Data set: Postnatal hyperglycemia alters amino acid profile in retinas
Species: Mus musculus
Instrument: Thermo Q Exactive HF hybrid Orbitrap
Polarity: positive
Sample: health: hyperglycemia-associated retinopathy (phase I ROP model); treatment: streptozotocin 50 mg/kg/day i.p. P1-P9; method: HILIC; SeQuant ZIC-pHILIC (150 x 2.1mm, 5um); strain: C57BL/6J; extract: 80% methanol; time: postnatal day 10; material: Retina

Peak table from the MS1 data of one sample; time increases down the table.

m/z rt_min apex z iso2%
230.1132 9.38 7.1e4 - -
174.1487 9.38 6.8e4 - -
810.1327 9.38 4.1e4 - -
105.0428 9.41 1.0e5 - -
226.0794 9.41 9.6e4 - -
437.1326 9.41 7.6e4 - -
86.0970 9.41 3.5e4 - -
284.1350 9.44 1.0e5 - -
212.1521 9.44 5.1e4 - -
252.0950 9.44 4.5e4 - -
385.2187 9.44 4.4e4 - -
194.1124 9.44 4.4e4 - -
214.0905 9.46 3.9e5 - -
121.0650 9.46 3.1e5 - -
183.0782 9.46 2.7e5 1 -
130.0676 9.46 2.2e5 - -
385.1367 9.46 1.9e5 - -
250.0506 9.46 1.7e5 - -
236.0723 9.46 1.2e5 - -
298.1142 9.46 1.1e5 - -
137.0597 9.46 1.1e5 - -
127.0761 9.46 1.0e5 - -
192.0598 9.46 8.8e4 - -
373.1821 9.46 8.5e4 - -
212.0386 9.46 8.3e4 - -
300.1550 9.46 7.1e4 - -
219.1337 9.46 6.3e4 - -
188.0703 9.46 6.0e4 - -
106.0655 9.46 5.6e4 - -
632.1568 9.46 4.6e4 - -
144.0962 9.46 4.2e4 - -
395.1641 9.46 4.1e4 - -
407.1184 9.46 4.0e4 - -
181.4074 9.46 3.8e4 - -
164.0704 9.48 1.3e5 - -
175.0577 9.48 1.1e5 - -
165.0921 9.48 1.0e5 - -
260.0582 9.48 8.9e4 - -
429.1009 9.48 8.8e4 - -
156.0742 9.48 8.0e4 - -
206.0809 9.48 7.6e4 - -
109.0652 9.48 7.6e4 - -
220.0367 9.48 6.6e4 - -
214.0989 9.48 6.2e4 - -
98.0783 9.48 5.4e4 - -
97.0766 9.48 4.4e4 - -
101.0697 9.48 4.4e4 - -
138.0549 9.48 4.0e4 - -
320.2428 9.48 3.5e4 - -
160.0759 9.48 3.5e4 - -
223.1074 9.51 3.2e5 1 -
136.1038 9.51 1.2e5 - -
181.9464 9.51 1.2e5 - -
103.0547 9.51 6.7e4 - -
107.0493 9.51 5.4e4 - -
276.1074 9.51 5.1e4 - -
191.1110 9.51 4.5e4 - -
628.3101 9.51 3.6e4 - -
199.0686 9.51 3.6e4 - -
194.0446 9.53 3.2e5 - -
134.0601 9.53 1.2e5 - -
182.2143 9.53 1.0e5 - -
143.0815 9.55 3.1e5 - -
174.0386 9.55 2.6e5 - -
291.0694 9.55 2.6e5 - -
243.1085 9.55 2.1e5 - -
393.1686 9.55 1.8e5 1 -
124.0872 9.55 1.8e5 - -
269.0877 9.55 1.6e5 - -
268.1036 9.55 1.6e5 - -
221.1129 9.55 1.3e5 - -
193.0946 9.55 1.1e5 - -
181.9931 9.55 7.4e4 - -
205.0968 9.55 6.1e4 - -
220.1177 9.55 5.8e4 - -
333.1304 9.55 5.7e4 - -
401.1016 9.55 4.9e4 - -
266.0743 9.55 4.7e4 - -
228.2319 9.55 4.5e4 - -
274.0917 9.55 3.6e4 - -
265.0904 9.55 3.4e4 - -
100.0762 9.57 4.4e5 - -
243.0948 9.57 3.0e5 - -
190.1435 9.57 2.2e5 - -
204.0864 9.57 2.2e5 - -
161.0921 9.57 1.7e5 - -
182.0384 9.57 1.7e5 - -
369.2129 9.57 1.6e5 - -
247.1284 9.57 1.2e5 - -
100.1126 9.57 1.1e5 - -
128.0708 9.57 1.0e5 - -
150.0584 9.57 7.7e4 - -
458.7226 9.57 7.6e4 2 -
212.1500 9.57 7.3e4 - -
130.9666 9.57 6.4e4 - -
140.0376 9.57 6.3e4 - -
302.0809 9.57 5.0e4 - -
164.0911 9.57 4.7e4 - -
195.0736 9.57 4.7e4 - -
235.1285 9.57 4.4e4 - -
84.0450 9.57 3.4e4 - -
208.0813 9.60 3.6e5 - -
88.0763 9.60 1.9e5 - -
389.1552 9.60 1.5e5 - -
231.1449 9.60 1.4e5 - -
181.0080 9.60 1.2e5 - -
246.0370 9.60 9.3e4 - -
314.0842 9.60 4.8e4 - -
161.9872 9.62 4.1e4 - -
334.1393 9.65 9.6e4 - -
162.0445 9.65 6.1e4 - -
186.0758 9.65 5.3e4 - -
162.0010 9.67 4.2e5 - -
161.9642 9.67 2.0e5 - -
235.0801 9.67 1.3e5 - -
347.0943 9.67 1.1e5 - -
168.0630 9.67 1.1e5 - -
146.0924 9.67 9.6e4 - -
162.2543 9.67 9.5e4 - -
225.1078 9.67 7.5e4 - -
353.4315 9.67 6.3e4 - -
283.1166 9.67 5.6e4 - -
110.0716 9.67 4.7e4 - -
441.1506 9.67 3.7e4 - -
161.9626 9.69 2.5e5 3 -
162.0854 9.69 1.7e5 - -
371.1129 9.69 1.6e5 - -
248.0267 9.69 1.2e5 - -
162.1578 9.69 1.2e5 - -
161.9262 9.69 9.9e4 - -
162.1692 9.69 9.4e4 - -
133.8418 9.69 6.9e4 - -
628.3273 9.69 5.6e4 - -
407.2284 9.69 5.0e4 - -
78.2680 9.69 4.5e4 - -
155.1543 9.72 1.2e5 - -
234.9823 9.72 7.1e4 - -
228.1077 9.72 6.8e4 - -
148.0967 9.72 5.0e4 - -
150.0774 9.74 1.4e5 - -
323.2173 9.74 9.2e4 - -
279.2531 9.74 9.1e4 - -
260.0738 9.74 9.0e4 - -
101.0602 9.74 8.8e4 - -
628.3164 9.74 8.7e4 - -
186.9370 9.74 7.5e4 - -
115.4052 9.74 5.8e4 - -
100.5299 9.74 5.7e4 - -
88.3564 9.74 4.7e4 - -
161.5461 9.76 1.6e5 - -
147.1147 9.76 1.6e5 - -
162.6806 9.76 1.5e5 - -
144.0655 9.76 1.3e5 - -
162.6846 9.76 1.3e5 - -
161.8622 9.76 1.0e5 - -
461.6212 9.76 8.5e4 - -
157.0782 9.76 8.2e4 - -
904.7877 9.76 7.4e4 - -
164.0665 9.76 6.8e4 - -
99.0559 9.76 4.5e4 - -
69.8122 9.76 4.2e4 - -
163.0771 9.79 4.0e5 - -
291.0213 9.79 2.1e5 - -
222.7970 9.79 1.6e5 - -
85.0290 9.79 1.3e5 - -
279.1183 9.79 1.2e5 - -
161.1305 9.79 1.2e5 - -
276.1438 9.79 8.5e4 - -
332.0750 9.79 7.8e4 - -
226.1939 9.79 6.3e4 - -
279.2498 9.79 5.2e4 - -
78.2672 9.79 5.0e4 - -
115.4038 9.79 4.6e4 - -
160.1707 9.81 4.1e5 - -
160.0976 9.81 2.8e5 - -
162.9843 9.81 7.3e4 - -
161.9878 9.81 6.7e4 - -
246.1447 9.81 5.1e4 - -
128.9537 9.83 3.5e5 - -
161.5427 9.83 1.5e5 - -
180.0443 9.83 9.0e4 - -
161.9690 9.83 7.9e4 - -
168.9459 9.83 6.0e4 - -
255.1007 9.83 3.5e4 - -
271.0921 9.85 2.3e5 - -
144.1020 9.85 2.2e5 - -
176.0917 9.85 1.9e5 - -
97.9919 9.85 1.1e5 - -
98.9847 9.85 7.1e4 - -
127.1231 9.85 6.4e4 - -
146.1501 9.88 3.5e5 - -
277.0891 9.88 1.5e5 - -
190.1185 9.88 1.4e5 - -
188.0351 9.88 1.1e5 - -
127.0504 9.88 9.9e4 - -
87.0447 9.88 7.9e4 - -
139.0503 9.88 7.4e4 - -
150.0775 9.88 7.1e4 - -
174.0329 9.88 7.0e4 - -
137.9838 9.88 5.9e4 - -
218.1538 9.88 4.5e4 - -
168.0489 9.88 3.6e4 - -
106.0867 9.88 3.5e4 - -
234.0661 9.88 3.5e4 - -
129.0660 9.90 3.5e5 1 -
596.2171 9.90 1.9e5 1 -
169.0581 9.90 8.7e4 - -
348.0700 9.90 7.6e4 - -
254.0802 9.90 6.5e4 - -
81.0454 9.90 5.3e4 - -
276.1075 9.90 5.3e4 - -
331.0634 9.90 4.8e4 - -
320.2428 9.90 4.5e4 - -
181.0081 9.90 3.8e4 - -
213.1231 9.92 4.1e5 1 -
262.1282 9.92 2.9e5 1 -
270.1193 9.92 2.1e5 1 -
407.1106 9.92 2.0e5 1 -
147.0764 9.92 1.8e5 - -
136.0619 9.92 1.4e5 - -
201.0158 9.92 1.2e5 - -
187.1262 9.92 4.8e4 - -
222.9976 9.92 4.5e4 - -
149.0234 9.92 4.0e4 - -
419.3154 9.92 4.0e4 - -
429.0924 9.92 3.6e4 - -
220.0636 9.92 3.3e4 - -
175.1076 9.94 1.7e5 - -
344.0884 9.94 1.3e5 - -
350.1013 9.94 1.1e5 - -
357.2129 9.94 9.9e4 1 -
194.0489 9.94 7.2e4 - -
372.0833 9.94 6.4e4 - -
104.0899 9.94 5.3e4 - -
276.1550 9.94 5.2e4 - -
161.0922 9.94 4.6e4 - -
208.0638 9.94 4.3e4 - -
343.2338 9.94 4.3e4 - -
180.1592 9.94 3.7e4 - -
366.0704 9.94 3.5e4 - -
197.0895 9.94 3.4e4 - -
182.0481 9.97 1.3e5 - -
180.0865 9.97 7.4e4 - -
207.0797 9.97 5.7e4 - -
254.0690 9.97 5.2e4 - -
160.1084 9.99 2.0e5 - -
212.0389 9.99 4.7e4 - -
226.0796 9.99 4.2e4 - -
130.0501 9.99 3.6e4 - -
145.0973 9.99 3.5e4 - -
131.0817 10.01 9.2e4 - -
291.1548 10.01 4.3e4 - -
196.0731 10.01 3.5e4 - -
147.0223 10.03 2.2e5 - -
199.1804 10.03 2.0e5 - -
275.1346 10.03 1.4e5 1 -
75.1005 10.03 6.4e4 - -
148.0344 10.03 4.5e4 - -
212.1521 10.03 4.0e4 - -
82.9456 10.05 6.2e4 - -
80.9486 10.08 2.2e5 - -
248.1126 10.08 1.4e5 1 -
104.0517 10.08 1.2e5 - -
190.0821 10.08 9.6e4 - -
185.0532 10.08 7.1e4 - -
122.0846 10.12 2.8e5 - -
117.0743 10.12 1.8e5 - -
123.0556 10.12 1.3e5 - -
204.1228 10.12 1.3e5 - -
269.0877 10.12 1.3e5 - -
104.0904 10.12 1.2e5 - -
169.1335 10.12 6.8e4 - -
212.1503 10.12 5.2e4 - -
116.0936 10.12 4.6e4 - -
118.1097 10.14 6.4e4 - -
204.0977 10.17 1.9e5 - -
349.1174 10.17 1.3e5 - -
330.1293 10.17 6.5e4 - -
314.0843 10.19 2.9e5 1 -
239.1387 10.19 1.8e5 - -
163.0713 10.19 1.4e5 - -
431.1410 10.19 1.0e5 1 -
225.0714 10.19 9.3e4 - -
230.0955 10.19 6.9e4 1 -
366.1394 10.19 6.0e4 - -
234.1082 10.19 5.2e4 - -
138.0550 10.19 4.6e4 - -
337.1602 10.19 3.5e4 - -
185.1648 10.22 3.3e5 - -
292.1024 10.22 3.2e5 1 -
447.2199 10.22 2.1e5 1 -
210.0607 10.22 1.8e5 1 -
713.0677 10.22 1.4e5 1 84
401.1766 10.22 1.3e5 1 -
184.0732 10.22 1.2e5 - -
711.0704 10.22 1.1e5 - -
222.0970 10.22 1.1e5 - -
178.0709 10.22 1.1e5 - -
309.1289 10.22 7.7e4 - -
308.0908 10.22 7.0e4 - -
717.0614 10.22 6.9e4 - -
212.1514 10.22 6.6e4 - -
709.0731 10.22 5.6e4 - -
272.1337 10.22 5.0e4 - -
177.0435 10.22 4.4e4 - -
290.1819 10.22 4.4e4 - -
186.0759 10.22 4.0e4 - -
179.0405 10.22 3.4e4 - -
168.0767 10.24 2.6e5 1 -
87.0448 10.24 1.9e5 - -
198.0104 10.24 6.1e4 - -
260.9735 10.24 4.5e4 - -
116.0459 10.24 3.6e4 - -
176.0778 10.27 1.7e5 - -
261.1190 10.27 9.0e4 - -
129.0548 10.27 7.2e4 - -
118.0636 10.27 6.9e4 - -
165.0757 10.27 6.7e4 - -
304.0863 10.27 5.2e4 - -
177.0870 10.27 3.6e4 - -
192.0501 10.29 3.6e5 - -
181.0331 10.29 3.2e5 - -
200.1127 10.29 1.3e5 - -
90.0403 10.29 1.3e5 - -
212.0395 10.29 5.9e4 - -
265.0850 10.29 5.8e4 - -
111.0445 10.29 4.5e4 - -
214.0987 10.29 4.4e4 - -
339.0769 10.29 4.3e4 - -
198.1236 10.29 3.9e4 - -
147.0652 10.29 3.8e4 - -
170.0423 10.31 6.0e4 - -
212.0643 10.31 5.7e4 - -
242.0690 10.31 4.2e4 - -
240.9886 10.33 3.6e4 - -
257.5890 10.33 3.3e4 - -
332.0949 10.35 3.1e5 1 -
203.0150 10.35 2.1e5 - -
90.0400 10.35 1.8e5 - -
90.0707 10.35 1.6e5 - -
104.0517 10.35 1.6e5 - -
238.9916 10.35 9.8e4 - -
98.9848 10.35 7.4e4 - -
194.0844 10.35 5.8e4 - -
291.1377 10.35 5.3e4 - -
354.0770 10.35 4.8e4 - -
329.0231 10.35 3.5e4 - -
212.1754 10.37 3.5e5 - -
317.1929 10.37 8.6e4 1 -
441.1552 10.37 5.9e4 - -
283.1010 10.37 4.5e4 - -
127.0156 10.37 4.5e4 - -
309.0417 10.37 4.4e4 - -
301.1425 10.37 3.5e4 - -
188.1028 10.40 2.4e5 1 -
233.1065 10.40 6.1e4 - -
286.1394 10.40 5.6e4 - -
173.1033 10.40 5.4e4 - -
250.0507 10.40 4.7e4 - -
117.0662 10.40 3.7e4 - -
104.0897 10.42 2.0e5 - -
170.9792 10.42 3.7e4 - -
176.0915 10.44 8.3e4 - -
111.0557 10.44 5.1e4 - -
104.0518 10.46 1.6e5 - -
104.1286 10.46 4.5e4 - -
258.0639 10.46 4.0e4 - -
104.1095 10.46 3.8e4 - -
247.1398 10.49 2.1e5 1 -
148.0343 10.51 4.2e4 - -
207.1338 10.51 3.9e4 - -
315.1580 10.53 1.5e5 1 -
126.0527 10.53 9.0e4 - -
346.1242 10.53 6.9e4 - -
233.0629 10.53 6.4e4 - -
235.0800 10.53 5.7e4 - -
112.0874 10.53 5.3e4 - -
236.1493 10.53 4.8e4 - -
130.0978 10.53 4.5e4 - -
188.0268 10.53 4.1e4 - -
263.1110 10.53 4.1e4 - -
104.0522 10.56 2.0e5 - -
213.0843 10.56 1.6e5 - -
175.0844 10.56 1.2e5 - -
279.0473 10.56 7.2e4 - -
205.1180 10.56 5.8e4 - -
368.1062 10.56 5.0e4 - -
219.0472 10.56 4.5e4 - -
162.9843 10.56 4.5e4 - -
196.0690 10.56 4.1e4 - -
344.1548 10.56 3.8e4 - -
128.9537 10.58 2.2e5 - -
97.9919 10.58 1.0e5 - -
223.0810 10.58 9.6e4 - -
192.0976 10.58 8.1e4 - -
130.9667 10.58 5.2e4 - -
97.0290 10.58 4.1e4 - -
474.1617 10.58 4.0e4 - -
170.1651 10.61 4.1e5 1 -
122.0814 10.61 3.1e5 - -
